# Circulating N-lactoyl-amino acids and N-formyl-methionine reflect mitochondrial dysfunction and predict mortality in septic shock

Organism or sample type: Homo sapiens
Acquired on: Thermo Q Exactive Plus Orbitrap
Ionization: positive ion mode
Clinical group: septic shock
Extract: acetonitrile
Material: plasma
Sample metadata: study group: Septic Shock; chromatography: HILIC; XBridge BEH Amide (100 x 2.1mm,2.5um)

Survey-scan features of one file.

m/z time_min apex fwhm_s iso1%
86.097 4.44 6.6e7 7 0
199.064 4.44 9.5e6 5 6
133.105 4.44 9.1e6 7 3
87.100 4.44 3.9e6 7 -
221.045 4.44 3.1e6 6 7
104.107 4.46 9.2e6 5 -
172.097 4.46 7.6e6 6 8
158.081 4.46 6.1e6 5 7
129.102 4.48 5.1e6 6 6
86.060 4.48 3.6e6 5 -
339.069 4.48 3.0e6 7 13
244.079 4.50 5.1e6 8 9
74.071 4.50 4.7e6 6 -
162.076 4.50 3.0e6 6 -
146.081 4.52 2.8e7 6 6
168.063 4.52 2.0e7 6 6
262.038 4.52 5.3e6 9 10
187.058 4.52 3.9e6 6 6
184.058 4.52 2.7e6 5 -
139.050 4.52 2.5e6 6 -
86.060 4.54 4.4e7 6 5
105.110 4.54 1.0e7 7 2
175.071 4.54 3.3e6 6 -
150.058 4.56 5.4e7 6 6
221.158 4.56 2.5e7 6 10
133.032 4.56 1.4e7 6 5
218.139 4.56 1.2e7 6 11
104.053 4.56 5.1e6 6 4
302.196 4.56 3.4e6 12 18
362.090 4.56 2.8e6 6 16
246.095 4.56 2.7e6 5 -
105.111 4.60 5.4e6 6 5
503.114 4.60 3.8e6 13 23
481.132 4.62 2.4e8 7 22
241.070 4.62 2.1e8 6 23
242.068 4.62 1.8e7 6 19
396.043 4.62 3.8e6 7 13
961.257 4.62 3.1e6 6 58
598.211 4.64 5.6e6 5 28
118.086 4.66 3.0e8 8 0
